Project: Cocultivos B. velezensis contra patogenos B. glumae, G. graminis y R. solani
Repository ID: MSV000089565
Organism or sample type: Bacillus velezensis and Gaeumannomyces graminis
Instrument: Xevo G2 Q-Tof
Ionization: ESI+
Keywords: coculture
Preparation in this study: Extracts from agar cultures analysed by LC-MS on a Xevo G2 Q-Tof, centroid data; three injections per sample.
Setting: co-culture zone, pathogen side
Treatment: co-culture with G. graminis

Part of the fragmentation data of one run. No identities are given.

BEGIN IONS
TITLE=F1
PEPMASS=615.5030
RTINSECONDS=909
615.5049 100
173.1250 8
547.8070 8
600.3439 6
211.0437 6
339.2935 5
557.4271 5
548.3011 5
373.1709 5
314.3745 4
176.0334 4
151.9707 4
233.1231 4
418.1836 4
321.1306 4
469.3178 4
287.2771 4
440.2669 3
END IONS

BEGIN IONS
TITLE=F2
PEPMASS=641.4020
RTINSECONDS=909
439.2232 100
440.2349 54
473.2125 44
441.2254 41
475.2126 23
474.2242 20
428.2426 19
442.2344 9
427.2223 8
224.0533 6
429.2356 6
476.2201 5
277.0905 4
430.2391 4
223.0457 4
278.0998 3
170.0140 3
END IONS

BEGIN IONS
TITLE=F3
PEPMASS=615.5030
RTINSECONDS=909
615.5076 100
210.0213 6
141.0184 5
469.3091 5
555.4197 5
322.1464 4
594.8322 4
182.0059 4
550.3616 4
313.2708 4
327.3344 3
124.0864 3
455.2409 3
473.7379 3
399.1640 3
522.3868 3
167.9977 3
361.2630 3
END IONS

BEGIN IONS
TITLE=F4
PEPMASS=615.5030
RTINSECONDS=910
615.5041 100
310.1209 6
467.7327 6
222.1035 5
339.2977 5
293.1283 4
171.1113 4
224.0566 4
581.2829 3
365.1467 3
434.6837 3
331.1043 3
141.0074 3
187.0634 3
198.0213 3
439.3522 3
170.0188 3
237.0262 2
END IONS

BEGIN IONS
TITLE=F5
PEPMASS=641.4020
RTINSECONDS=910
439.2234 100
440.2361 57
441.2266 44
473.2119 41
474.2236 22
475.2138 21
428.2428 19
442.2342 10
427.2225 7
429.2343 7
224.0551 6
278.0975 4
430.2368 4
223.0490 4
170.0167 3
277.0873 3
225.0607 3
476.2231 3
END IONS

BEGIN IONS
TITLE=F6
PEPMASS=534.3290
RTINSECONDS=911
332.1487 100
320.1490 70
334.1479 39
366.1374 38
322.1475 24
333.1514 20
368.1351 17
170.0151 10
321.1518 9
172.0298 7
367.1406 6
224.0526 5
330.1345 5
171.0210 5
223.0466 4
211.0466 4
252.0838 4
225.0698 4
END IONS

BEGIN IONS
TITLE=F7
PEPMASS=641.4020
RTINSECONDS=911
439.2227 100
440.2366 59
441.2261 44
473.2119 39
474.2259 22
428.2416 21
475.2096 20
442.2361 11
427.2211 8
224.0524 8
476.2220 6
429.2468 6
430.2418 5
170.0164 3
278.1045 3
END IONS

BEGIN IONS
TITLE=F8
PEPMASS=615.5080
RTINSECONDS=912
322.1409 100
334.9484 87
386.2122 83
604.3145 73
433.2772 69
555.4240 64
92.0670 59
91.0538 53
594.8361 53
309.1564 41
339.2938 41
577.3542 41
322.1606 41
612.2393 40
130.9950 39
357.4257 39
440.3545 39
143.0904 37
END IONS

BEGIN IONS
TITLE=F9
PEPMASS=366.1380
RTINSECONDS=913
210.0397 100
320.1522 96
115.9559 69
107.0885 65
173.0303 61
171.0207 59
170.0207 58
172.0338 54
105.0725 53
198.0384 53
223.0421 51
183.0226 49
172.0126 47
117.9874 47
157.0114 46
334.1471 42
117.9600 41
332.1285 41
END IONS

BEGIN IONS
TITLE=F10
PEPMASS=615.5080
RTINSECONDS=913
615.4999 100
336.2192 16
404.2093 16
95.0894 14
428.2035 11
411.7370 11
556.4285 8
599.3297 6
401.3884 5
211.8507 5
600.3469 5
311.3051 4
594.3284 4
220.1310 4
452.1700 4
139.0730 4
156.1063 4
553.3346 4
END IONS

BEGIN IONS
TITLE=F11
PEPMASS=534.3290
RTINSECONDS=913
332.1488 100
320.1484 48
334.1476 41
366.1372 32
333.1518 19
322.1484 17
368.1354 13
170.0154 9
321.1525 7
330.1329 7
223.0450 6
367.1404 5
171.0215 5
225.0707 5
224.0526 5
252.0844 4
172.0334 4
211.0469 4
END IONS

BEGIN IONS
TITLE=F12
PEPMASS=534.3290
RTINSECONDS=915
332.1486 100
334.1483 40
320.1483 39
366.1378 30
333.1524 17
368.1355 13
322.1471 13
170.0152 10
330.1319 7
321.1527 6
367.1405 5
223.0462 5
171.0221 5
252.0848 5
172.0344 5
224.0530 4
225.0708 4
278.1003 4
END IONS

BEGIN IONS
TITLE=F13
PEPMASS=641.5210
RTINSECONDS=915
440.2394 100
439.2224 96
441.2299 57
428.2430 45
474.2276 41
473.2127 33
475.2204 27
442.2398 19
429.2422 9
430.2395 9
476.2264 8
224.0554 7
278.1006 6
223.0439 6
170.0163 6
277.0921 5
641.5210 5
427.2225 5
END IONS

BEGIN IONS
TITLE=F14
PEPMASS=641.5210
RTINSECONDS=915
440.2390 100
439.2233 89
441.2298 51
428.2430 43
474.2273 35
473.2121 29
442.2364 20
475.2195 20
430.2412 11
476.2193 10
641.5178 9
224.0556 9
429.2421 8
170.0130 7
223.0456 5
277.0905 5
427.2250 4
278.1010 4
END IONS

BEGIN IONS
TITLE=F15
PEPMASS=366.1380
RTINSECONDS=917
312.3318 100
223.0494 70
170.0117 58
224.0533 53
332.1528 51
115.9594 49
172.0230 48
256.2689 45
102.9461 43
154.9944 43
157.0053 42
252.0854 42
130.1625 40
183.0233 38
91.0580 36
225.0762 35
171.0287 32
107.0907 32
END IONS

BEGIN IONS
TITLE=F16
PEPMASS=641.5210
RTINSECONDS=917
440.2399 100
439.2229 78
441.2314 51
474.2291 42
428.2432 41
473.2113 23
442.2393 20
475.2215 17
641.5230 14
476.2285 10
430.2444 8
429.2423 8
224.0546 6
427.2251 5
223.0411 5
277.0855 5
278.0993 4
172.0293 4
END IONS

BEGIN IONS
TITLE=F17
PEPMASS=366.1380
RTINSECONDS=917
312.3304 100
332.1478 52
107.0903 44
130.1610 41
105.0703 41
172.0354 34
119.0755 32
157.0073 32
227.0778 30
306.1261 30
208.0158 28
140.9746 27
333.1543 27
210.0350 27
223.0485 25
197.0329 24
116.9783 23
170.0224 22
END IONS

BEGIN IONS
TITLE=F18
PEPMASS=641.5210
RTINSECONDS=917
440.2408 100
439.2228 64
428.2455 43
441.2332 40
474.2272 36
442.2392 20
473.2101 17
475.2242 14
641.5241 12
429.2463 12
224.0540 9
476.2239 9
430.2419 8
277.0862 6
278.0998 5
427.2242 5
END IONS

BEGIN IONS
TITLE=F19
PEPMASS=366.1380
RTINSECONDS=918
224.0466 100
172.0339 96
332.1427 85
312.3292 81
107.0917 80
171.0266 76
144.9896 69
170.0081 67
130.1629 64
227.0687 64
320.1429 64
142.9778 61
105.0708 59
242.0563 50
252.0851 49
210.0397 49
95.0872 48
115.9583 46
END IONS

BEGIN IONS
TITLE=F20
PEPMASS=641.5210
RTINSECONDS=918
440.2416 100
439.2226 58
428.2429 46
474.2298 38
441.2340 38
442.2397 25
475.2223 18
473.2123 18
641.5186 12
429.2466 11
476.2296 10
430.2430 8
224.0553 8
225.0668 6
277.0939 5
278.1007 4
223.0434 4
172.0343 3
END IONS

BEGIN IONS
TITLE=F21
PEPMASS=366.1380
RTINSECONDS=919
170.0204 100
332.1439 76
154.9969 61
172.0096 46
223.0545 45
187.0232 44
169.0151 40
172.0365 39
171.0167 39
225.0715 38
157.0101 37
210.0391 33
130.1647 32
252.0900 30
334.1427 30
312.3351 28
107.0905 28
320.1503 26
END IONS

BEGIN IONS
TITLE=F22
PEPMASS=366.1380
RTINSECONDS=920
326.9759 100
107.0895 85
115.9569 82
170.0141 78
146.1021 59
252.0835 55
169.0047 51
225.0781 51
171.0225 49
332.1587 46
312.3340 40
157.0147 40
327.9801 39
172.0225 36
226.0488 35
156.9975 35
117.9548 34
130.1642 33
END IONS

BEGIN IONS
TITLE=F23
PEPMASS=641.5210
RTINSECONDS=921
440.2420 100
428.2441 45
474.2311 33
441.2404 32
439.2271 32
442.2402 22
475.2265 12
473.2110 11
430.2400 9
429.2476 8
641.5135 7
224.0569 7
476.2270 7
278.1011 5
225.0651 4
170.0171 4
292.1141 3
END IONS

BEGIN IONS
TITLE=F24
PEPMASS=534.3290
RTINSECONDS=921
332.1488 100
334.1481 40
366.1370 24
333.1521 18
320.1497 15
368.1366 11
170.0158 9
330.1349 6
252.0846 5
172.0288 5
223.0477 5
171.0215 5
367.1407 4
253.0921 4
322.1488 4
254.0950 4
224.0527 4
335.1506 4
END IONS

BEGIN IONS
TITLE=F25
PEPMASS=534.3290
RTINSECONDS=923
332.1490 100
334.1485 40
366.1382 24
333.1531 18
320.1496 11
368.1364 10
170.0172 10
330.1341 6
254.0936 6
252.0855 6
224.0548 5
223.0477 5
171.0213 4
172.0308 4
253.0934 4
367.1426 4
305.1362 3
335.1532 3
END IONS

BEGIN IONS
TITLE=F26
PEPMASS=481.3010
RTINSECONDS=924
355.2313 100
481.3021 72
356.2303 27
453.3085 7
243.2736 4
88.0827 3
END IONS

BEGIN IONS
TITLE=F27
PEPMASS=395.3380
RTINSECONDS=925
157.1050 100
211.1554 79
169.1046 79
69.0735 76
183.1207 73
143.0884 70
251.1853 55
195.1206 53
83.0893 52
155.0874 51
197.1379 51
171.1213 47
159.1218 44
145.1040 42
142.0840 40
95.0889 39
253.2003 38
185.1347 37
END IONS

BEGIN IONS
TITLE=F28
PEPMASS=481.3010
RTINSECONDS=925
355.2306 100
481.2973 51
356.2380 9
453.3084 4
325.2155 4
454.3035 3
END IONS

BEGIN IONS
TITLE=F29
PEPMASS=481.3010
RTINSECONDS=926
355.2309 100
481.2991 70
356.2310 21
453.3008 7
357.2391 5
240.2358 4
END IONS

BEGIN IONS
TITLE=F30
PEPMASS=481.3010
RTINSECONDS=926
355.2307 100
481.2991 68
356.2333 33
453.3087 7
439.3290 4
393.1841 3
421.2926 3
END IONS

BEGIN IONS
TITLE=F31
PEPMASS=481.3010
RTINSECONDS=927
355.2297 100
481.3022 72
356.2323 23
325.2243 6
163.0781 4
453.3114 3
END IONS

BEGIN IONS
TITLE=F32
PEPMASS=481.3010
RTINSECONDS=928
355.2302 100
481.3006 54
356.2332 10
454.3034 4
357.2268 3
END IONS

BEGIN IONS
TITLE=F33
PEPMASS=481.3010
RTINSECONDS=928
355.2308 100
481.3001 61
356.2333 27
453.2990 6
463.2770 5
325.2126 4
END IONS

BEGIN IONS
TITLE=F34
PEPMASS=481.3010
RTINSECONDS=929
355.2307 100
481.3009 47
356.2351 23
453.3093 11
357.2340 4
435.2971 3
END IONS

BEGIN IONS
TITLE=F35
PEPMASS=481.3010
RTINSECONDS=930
355.2298 100
481.2955 60
356.2307 15
453.2975 6
357.2528 3
END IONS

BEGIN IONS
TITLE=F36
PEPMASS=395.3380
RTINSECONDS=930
157.1049 100
169.1050 71
69.0731 66
83.0898 64
143.0889 55
211.1525 54
155.0898 53
183.1214 52
195.1205 44
209.1351 41
251.1836 38
81.0725 37
95.0882 35
185.1368 34
107.0872 33
181.1031 33
145.1044 33
197.1362 33
END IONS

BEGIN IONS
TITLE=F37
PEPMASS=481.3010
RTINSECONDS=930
355.2317 100
481.3009 65
356.2324 14
453.3070 3
END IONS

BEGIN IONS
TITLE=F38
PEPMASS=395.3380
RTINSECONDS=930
157.1050 100
169.1051 73
69.0731 72
143.0895 68
183.1214 65
211.1518 61
197.1380 56
83.0888 50
195.1200 49
155.0894 46
209.1374 46
81.0730 43
171.1205 42
223.1530 41
199.1528 40
181.1063 38
196.1264 36
251.1827 35
END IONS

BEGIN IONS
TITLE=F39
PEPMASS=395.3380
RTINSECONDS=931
157.1049 100
69.0728 96
143.0885 86
169.1051 84
155.0899 77
211.1524 74
195.1211 68
83.0885 65
171.1198 65
209.1371 62
81.0735 58
183.1205 56
197.1353 54
185.1365 54
251.1857 53
145.1046 42
223.1511 42
131.0889 41
END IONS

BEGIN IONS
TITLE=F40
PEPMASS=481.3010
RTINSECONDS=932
355.2274 100
481.2997 50
270.2829 18
356.2347 15
146.0757 11
211.1131 9
240.2327 8
266.1059 5
294.1914 5
393.3297 4
255.2433 4
343.3560 4
355.3259 4
433.2093 4
130.9973 3
241.2931 3
142.9803 3
199.1076 3
END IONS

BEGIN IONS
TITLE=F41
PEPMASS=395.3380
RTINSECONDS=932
157.1049 100
169.1051 73
155.0909 71
211.1525 71
83.0887 68
197.1366 56
183.1212 55
143.0885 54
69.0737 53
251.1819 52
81.0728 47
171.1199 46
185.1369 46
159.1190 43
199.1514 39
209.1373 38
195.1225 38
145.1042 37
END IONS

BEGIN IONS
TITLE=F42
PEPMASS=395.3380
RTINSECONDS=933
157.1053 100
69.0733 99
211.1516 95
183.1215 90
195.1211 79
209.1363 75
83.0887 75
143.0893 73
169.1045 73
197.1387 67
81.0736 66
171.1208 65
251.1844 63
155.0899 62
199.1519 59
185.1365 57
131.0896 47
223.1556 45
END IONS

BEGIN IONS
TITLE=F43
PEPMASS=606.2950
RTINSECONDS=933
116.0562 100
251.1840 44
253.1973 40
377.3267 35
457.2587 32
83.0882 31
157.1031 29
69.0734 27
88.0266 26
361.2911 22
213.1682 20
252.1934 20
293.2317 20
171.1217 19
159.1217 18
197.1367 18
211.1534 16
237.1680 16
END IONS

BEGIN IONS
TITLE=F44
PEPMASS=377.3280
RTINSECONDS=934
157.1055 100
142.0816 39
159.1203 37
107.0887 10
158.1098 10
129.0735 9
143.0869 9
141.0740 8
93.0742 8
81.0726 6
144.0949 5
69.0722 5
95.0880 5
105.0729 5
171.1210 5
237.1672 5
131.0911 4
91.0568 4
END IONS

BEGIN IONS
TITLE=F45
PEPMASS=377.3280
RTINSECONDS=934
157.1052 100
142.0806 40
159.1204 34
93.0730 13
129.0730 11
143.0878 11
158.1073 9
107.0892 8
141.0740 8
171.1205 6
91.0589 6
95.0890 5
81.0728 5
144.0942 5
131.0885 5
197.1358 4
83.0876 4
237.1653 4
END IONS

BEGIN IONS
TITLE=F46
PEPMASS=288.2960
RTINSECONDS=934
88.0787 100
288.2948 41
70.0675 28
106.0868 25
131.0905 12
226.2634 11
251.0037 8
105.0303 7
209.0726 7
250.9657 6
182.1119 5
89.0822 4
133.1031 4
245.2797 4
270.2754 4
102.0925 4
226.2769 4
120.0844 4
END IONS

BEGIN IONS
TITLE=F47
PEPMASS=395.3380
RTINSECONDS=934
157.1052 100
69.0726 97
169.1038 77
211.1520 57
83.0881 54
143.0901 53
195.1190 47
182.1120 46
251.1868 45
145.1044 43
171.1199 41
237.1679 40
129.0746 39
197.1375 39
183.1217 37
185.1353 37
155.0874 36
199.1521 35
END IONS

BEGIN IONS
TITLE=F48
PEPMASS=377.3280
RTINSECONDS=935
157.1052 100
142.0810 41
159.1211 30
129.0731 12
143.0874 12
107.0880 10
141.0740 9
81.0733 8
144.0960 8
158.1101 8
155.0895 6
121.1040 6
93.0737 6
95.0878 5
160.1252 5
197.1372 5
377.3310 4
69.0734 4
END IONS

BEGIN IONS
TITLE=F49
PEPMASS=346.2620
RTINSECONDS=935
346.2628 100
149.0329 49
162.0414 30
150.0403 11
109.0145 5
176.0571 4
148.0269 3
136.0277 3
210.0100 3
124.0263 3
163.0483 2
211.0144 2
END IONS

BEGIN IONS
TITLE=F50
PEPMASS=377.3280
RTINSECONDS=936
157.1053 100
142.0816 35
159.1202 34
141.0735 13
107.0882 13
143.0865 9
129.0714 9
144.0976 8
131.0889 8
158.1081 8
171.1203 7
81.0727 7
93.0715 6
109.1032 6
91.0596 5
121.1031 5
183.1211 5
77.0411 5
END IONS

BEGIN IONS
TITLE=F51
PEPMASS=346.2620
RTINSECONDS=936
346.2623 100
149.0332 41
162.0415 22
150.0382 9
163.0461 6
148.0272 3
136.0251 3
109.0153 2
176.0564 2
104.0448 2
END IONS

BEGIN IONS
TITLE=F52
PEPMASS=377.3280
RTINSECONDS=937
157.1049 100
142.0824 39
159.1200 34
107.0875 13
158.1079 12
129.0723 10
81.0727 10
143.0893 10
91.0565 9
141.0739 9
95.0878 8
237.1698 8
105.0739 7
117.0715 7
93.0721 6
171.1238 6
109.1035 5
145.1072 5
END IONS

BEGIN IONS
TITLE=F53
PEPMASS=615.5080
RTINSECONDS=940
615.5062 100
313.2798 96
166.9009 27
117.0888 23
337.2845 17
440.2089 16
424.6870 11
119.0879 10
516.2728 10
257.2521 8
345.1354 8
146.1103 8
406.1627 7
430.3686 7
137.1375 7
581.6099 7
245.2264 7
121.1053 6
END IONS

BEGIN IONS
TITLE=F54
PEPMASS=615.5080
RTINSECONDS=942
615.5074 100
123.1207 6
109.1026 6
149.1307 5
81.0746 4
91.0548 4
359.2655 4
303.2350 4
597.5479 4
337.2746 4
393.0968 3
519.7750 3
570.5399 3
69.0730 3
400.1594 3
313.3042 2
95.0900 2
218.0092 2
END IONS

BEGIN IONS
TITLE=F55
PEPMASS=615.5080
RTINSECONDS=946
615.5018 100
337.2821 18
176.0691 14
313.2807 13
314.2855 11
81.0724 10
96.0893 8
603.9304 7
452.1601 6
106.0748 6
141.0040 6
359.2694 6
363.1378 5
520.2731 5
228.1620 4
489.3070 4
222.0220 4
309.3347 4
END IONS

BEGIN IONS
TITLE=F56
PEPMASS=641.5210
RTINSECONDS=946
440.2444 100
474.2335 29
441.2506 25
442.2427 21
428.2399 11
641.5213 11
475.2331 8
224.0566 5
476.2292 5
172.0328 4
278.1045 4
170.0157 3
225.0617 3
END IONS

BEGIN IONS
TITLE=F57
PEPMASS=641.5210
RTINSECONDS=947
440.2442 100
474.2329 28
442.2417 24
441.2486 19
641.5181 9
428.2472 8
225.0695 8
476.2275 8
475.2350 7
224.0553 6
430.2410 4
429.2413 3
END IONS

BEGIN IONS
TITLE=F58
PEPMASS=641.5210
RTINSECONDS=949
440.2445 100
474.2333 39
442.2459 28
441.2512 21
428.2455 17
641.5195 15
224.0576 6
476.2344 6
386.1937 6
475.2370 5
224.0325 4
END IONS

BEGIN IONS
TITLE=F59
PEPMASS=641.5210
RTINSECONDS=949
440.2448 100
474.2362 36
441.2472 27
641.5172 20
442.2447 17
428.2467 13
475.2318 11
476.2350 8
224.0594 5
429.2473 5
225.0658 4
170.0165 4
430.2441 3
237.0762 3
END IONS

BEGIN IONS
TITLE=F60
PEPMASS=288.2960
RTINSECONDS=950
106.0891 100
88.0796 90
107.0881 14
205.0207 12
270.2815 12
203.9685 10
70.0730 9
244.2814 8
89.0694 7
109.1031 7
189.1140 6
265.0423 6
191.0950 5
102.0891 5
247.1176 5
89.0842 5
247.0833 5
106.9549 4
END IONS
